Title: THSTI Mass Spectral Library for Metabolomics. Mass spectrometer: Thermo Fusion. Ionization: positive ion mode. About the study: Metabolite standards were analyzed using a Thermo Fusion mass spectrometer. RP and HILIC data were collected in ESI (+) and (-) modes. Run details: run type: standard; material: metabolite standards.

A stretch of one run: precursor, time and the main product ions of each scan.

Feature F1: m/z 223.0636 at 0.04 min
s [above 50% of base peak]: 173.5222,209.0133 | m [15-50%]: 53.4974,58.7113,72.8545,86.7779,96.0560,112.7537,146.8467,188.5347 | w [below 15%]: 60.8436

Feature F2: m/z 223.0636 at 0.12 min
s [above 50% of base peak]: 209.0130 | m [15-50%]: 67.8960,71.9108,77.0174,91.0579

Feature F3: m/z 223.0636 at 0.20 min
s [above 50% of base peak]: 209.0128 | m [15-50%]: 69.9405,73.9248,81.9949,91.0581,114.9102,142.8241

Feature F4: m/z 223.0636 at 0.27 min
s [above 50% of base peak]: 91.0581,99.9363,182.8834,209.0126

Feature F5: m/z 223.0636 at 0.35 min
s [above 50% of base peak]: 173.5205,209.0134 | m [15-50%]: 53.0838,53.5544,61.1726,71.2348,73.2264,103.6379,112.6556,173.5285

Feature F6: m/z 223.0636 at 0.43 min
s [above 50% of base peak]: 209.0131 | m [15-50%]: 51.9241,96.9379,107.9296,131.9877,146.1166,166.1745

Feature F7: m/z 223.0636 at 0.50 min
s [above 50% of base peak]: 84.9604 | m [15-50%]: 94.0065,100.0039,107.1347,209.0131

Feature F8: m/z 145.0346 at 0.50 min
s [above 50% of base peak]: 84.9604 | w [below 15%]: 86.9935,102.9711,105.0035,117.0398

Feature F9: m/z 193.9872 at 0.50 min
s [above 50% of base peak]: 84.9600 | w [below 15%]: 88.9535,102.9708,120.1004,135.0449,142.1707,154.1976,163.9326

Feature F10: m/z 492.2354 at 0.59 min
s [above 50% of base peak]: 156.0346 | w [below 15%]: 63.9012,93.0964,109.9341,139.0087,157.0200,158.0512,164.9977,175.0539,239.1099,256.1368,267.1047,284.1320,323.2501,329.1305,366.4266

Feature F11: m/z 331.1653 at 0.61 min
s [above 50% of base peak]: 140.9472,157.0666,203.0716,312.3556 | m [15-50%]: 52.0206,65.0573,76.0438,157.1013,167.0090,196.1199,288.0268,297.7293

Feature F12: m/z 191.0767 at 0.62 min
s [above 50% of base peak]: 130.9800,131.9880 | m [15-50%]: 90.9484,91.9562

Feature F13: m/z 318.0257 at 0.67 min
s [above 50% of base peak]: 159.9944,175.0040,183.0092,209.9964,211.0040 | m [15-50%]: 141.9835,157.9785,158.9863,161.0010,175.9894,199.0042,201.0196,227.0246,228.0308,229.0146 | w [below 15%]: 115.9801,131.9753,131.9987,173.0015,185.0019,192.9939,228.0081

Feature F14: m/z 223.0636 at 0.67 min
s [above 50% of base peak]: 50.9701,91.0582,99.9093,149.0242,209.0129

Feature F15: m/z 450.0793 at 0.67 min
s [above 50% of base peak]: 228.0305 | m [15-50%]: 211.0039 | w [below 15%]: 183.0097,199.0053,201.0208,229.0163,274.0373

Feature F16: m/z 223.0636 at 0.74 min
s [above 50% of base peak]: 173.5246 | m [15-50%]: 55.9379,58.1086,67.3496,74.7358,92.0443,107.1743,107.4496,114.0762,126.2538,146.3760

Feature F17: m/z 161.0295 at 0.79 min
s [above 50% of base peak]: 103.0242,133.0347 | m [15-50%]: 84.9600,85.0142,113.9647,121.0355 | w [below 15%]: 72.9544,90.9484,105.0040,115.0247,116.9726,131.0196,131.9747,151.0459

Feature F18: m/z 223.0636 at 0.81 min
s [above 50% of base peak]: 68.9169,70.0562,87.9835,91.0581,120.1335,138.0395,138.8296,168.0502,209.0131,213.1678 | m [15-50%]: 68.0079

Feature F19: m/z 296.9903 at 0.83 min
s [above 50% of base peak]: 164.9846 | m [15-50%]: 283.0308 | w [below 15%]: 68.0760,88.0765,91.0581,100.0221,116.9640,132.9588,134.9747,146.9749,160.9542,206.9961,225.0454,267.0004,271.2776

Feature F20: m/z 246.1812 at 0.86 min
s [above 50% of base peak]: 84.0816,100.0766 | m [15-50%]: 130.0866,132.9594,184.1332,229.1566 | w [below 15%]: 113.9182,113.9643,158.1956

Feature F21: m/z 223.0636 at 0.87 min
s [above 50% of base peak]: 95.1285,132.9590,209.0130 | m [15-50%]: 53.0298,91.0581,120.9520

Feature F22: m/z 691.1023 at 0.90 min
s [above 50% of base peak]: 120.9663,234.9981 | m [15-50%]: 119.0107 | w [below 15%]: 68.9074,115.1456,123.0563,139.8882,192.7805,407.2007

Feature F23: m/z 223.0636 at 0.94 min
s [above 50% of base peak]: 73.9604,132.9594,172.1026,209.0135 | m [15-50%]: 104.0748

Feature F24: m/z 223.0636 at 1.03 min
s [above 50% of base peak]: 132.9593,209.0134,209.1167,212.8211

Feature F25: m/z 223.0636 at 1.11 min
s [above 50% of base peak]: 91.9552,115.8932,121.9176,122.9432,124.1160,132.9594,209.0130

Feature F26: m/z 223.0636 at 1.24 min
s [above 50% of base peak]: 52.0182,84.9136,129.0974,129.9707

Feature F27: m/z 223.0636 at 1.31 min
s [above 50% of base peak]: 142.9995,149.0241,157.8761,159.0165,164.0828,192.9667,209.0129 | m [15-50%]: 163.9842

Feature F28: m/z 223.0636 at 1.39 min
s [above 50% of base peak]: 173.5189 | m [15-50%]: 91.7906,173.5280,209.0127 | w [below 15%]: 53.8761,72.6652,106.7647,109.7443,131.9879,141.6369,188.1624

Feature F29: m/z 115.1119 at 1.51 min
s [above 50% of base peak]: 91.0582 | m [15-50%]: 90.9484 | w [below 15%]: 65.9224,95.0167,96.9961,97.0784,108.9591

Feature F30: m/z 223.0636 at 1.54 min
s [above 50% of base peak]: 209.0127 | m [15-50%]: 102.9118,139.0743,193.1164

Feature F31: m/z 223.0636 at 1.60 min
s [above 50% of base peak]: 173.5221 | m [15-50%]: 63.9649,148.6399,209.0125 | w [below 15%]: 51.8306,55.5639,56.4972,58.2663,59.8341,64.2938,77.7501,83.5257,85.2183,87.6206,99.2769,118.3310,127.2071,136.0229,182.4008

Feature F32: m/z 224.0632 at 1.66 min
s [above 50% of base peak]: 54.9344,111.1126,150.8576,209.0126

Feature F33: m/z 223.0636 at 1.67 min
s [above 50% of base peak]: 132.9590,200.2240,209.0129 | m [15-50%]: 61.0527,61.9100,63.0645

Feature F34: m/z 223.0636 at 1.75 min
s [above 50% of base peak]: 84.9444,91.0580,118.1587,209.0126

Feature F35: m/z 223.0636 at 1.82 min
s [above 50% of base peak]: 173.5245 | m [15-50%]: 52.2680,63.7070,74.4604,75.8732,77.3335,99.2308,121.4243,135.3435,143.3634,147.5290,154.3725,167.7467,209.0130,211.4951,216.1584

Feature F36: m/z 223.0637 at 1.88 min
s [above 50% of base peak]: 173.5174,173.5270 | m [15-50%]: 209.0134 | w [below 15%]: 51.9238,58.4786,59.5519,88.1600,118.1002,149.6629

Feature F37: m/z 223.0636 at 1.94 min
s [above 50% of base peak]: 62.0023,126.0845,130.1481,209.0137,220.7470

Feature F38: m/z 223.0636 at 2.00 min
s [above 50% of base peak]: 132.9593,209.0131 | m [15-50%]: 56.0488,150.0974,186.2269,215.9878

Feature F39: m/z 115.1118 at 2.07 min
s [above 50% of base peak]: 91.0576 | m [15-50%]: 90.9485 | w [below 15%]: 93.0372,95.0165,96.9958,108.9590

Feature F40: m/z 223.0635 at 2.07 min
s [above 50% of base peak]: 209.0133 | m [15-50%]: 56.0849,127.1189,129.9452,134.0213

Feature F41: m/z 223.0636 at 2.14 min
s [above 50% of base peak]: 173.5189 | m [15-50%]: 51.3271,70.5306,97.1966,104.2985,137.7698,140.8538,173.5281,201.5641,209.0125

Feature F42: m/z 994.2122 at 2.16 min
s [above 50% of base peak]: 136.0619 | w [below 15%]: 203.9683,244.0218,332.0779,342.6541,360.6732,372.0883,436.8918,441.7969,501.2514,539.1860,678.1085,795.2153

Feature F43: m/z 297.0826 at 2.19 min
s [above 50% of base peak]: 173.5237 | m [15-50%]: 267.0014,283.0307 | w [below 15%]: 51.4277,53.7360,56.5784,58.5426,63.6007,72.7182,77.2631,82.1546,87.7584,92.3076,136.0624,219.3684

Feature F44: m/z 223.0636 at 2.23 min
s [above 50% of base peak]: 173.5251 | m [15-50%]: 53.3586,61.6576,64.3846,90.2721,94.6447,94.7518,103.9902,162.9209,209.0138 | w [below 15%]: 71.1849

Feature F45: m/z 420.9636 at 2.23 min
s [above 50% of base peak]: 136.0630 | m [15-50%]: 58.0295,68.0047,72.8791,81.0342,191.1723,209.0939,254.9587,300.2300

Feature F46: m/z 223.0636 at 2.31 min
s [above 50% of base peak]: 209.0132 | m [15-50%]: 65.0238,90.0297,98.9909,103.9272,178.9502

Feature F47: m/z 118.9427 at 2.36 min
s [above 50% of base peak]: 91.0550 | w [below 15%]: 65.9315,83.0281,86.9934,105.0040,107.1080,111.0322

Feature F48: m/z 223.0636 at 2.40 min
s [above 50% of base peak]: 64.9601,88.0131,102.0304,204.2496,204.2618,209.0132

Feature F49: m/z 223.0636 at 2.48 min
s [above 50% of base peak]: 173.5236 | m [15-50%]: 63.8026,65.3866,209.0129 | w [below 15%]: 56.3738,56.8491,62.6324,73.4130,86.6704,101.3689,102.9213,110.5389,167.3919,185.0275,194.2946,220.4358

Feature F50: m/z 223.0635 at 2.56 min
s [above 50% of base peak]: 51.9656,209.0127 | m [15-50%]: 51.9178,184.8127

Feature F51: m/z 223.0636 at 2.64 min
s [above 50% of base peak]: 50.0402,52.9672,119.1128,145.1028,209.0123

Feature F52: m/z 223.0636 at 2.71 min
s [above 50% of base peak]: 55.9372,72.9568,81.9850,91.0581,160.1537,199.7922,202.9436,209.0128,215.7813

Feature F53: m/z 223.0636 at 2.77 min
s [above 50% of base peak]: 91.0579,209.0133 | m [15-50%]: 94.8785,122.0022

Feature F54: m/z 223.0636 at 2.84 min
s [above 50% of base peak]: 99.0341,99.0600,209.0127 | m [15-50%]: 143.0158

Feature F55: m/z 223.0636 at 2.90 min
s [above 50% of base peak]: 86.9555,126.1693,149.8871,209.0127,218.8619

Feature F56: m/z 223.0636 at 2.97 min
s [above 50% of base peak]: 138.0540,209.0127 | m [15-50%]: 50.0275,73.1077,153.8785,159.8997,210.0092

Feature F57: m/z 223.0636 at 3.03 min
s [above 50% of base peak]: 209.0138 | m [15-50%]: 76.0160,139.9912,173.8608,175.8490

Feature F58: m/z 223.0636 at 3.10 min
s [above 50% of base peak]: 84.0814,195.7706,209.0136 | m [15-50%]: 75.0548,174.0632,202.2545,210.9415

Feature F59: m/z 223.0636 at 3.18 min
s [above 50% of base peak]: 84.0815,96.0817,162.1288,167.0319 | m [15-50%]: 50.9898,52.9798

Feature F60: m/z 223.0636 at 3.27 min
s [above 50% of base peak]: 186.7815,209.0131 | m [15-50%]: 77.8741,90.9593,161.0970,209.1457

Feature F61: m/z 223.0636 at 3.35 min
s [above 50% of base peak]: 77.0087,101.8569,192.9663,209.0129

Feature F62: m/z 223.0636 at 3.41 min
s [above 50% of base peak]: 209.0119 | m [15-50%]: 52.0817,83.0196,116.8882,149.0251,178.1964

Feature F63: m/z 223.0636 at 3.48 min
s [above 50% of base peak]: 57.9513,61.8915,63.0761,102.9662,121.1503,127.1706,149.8674,163.0993,209.0130
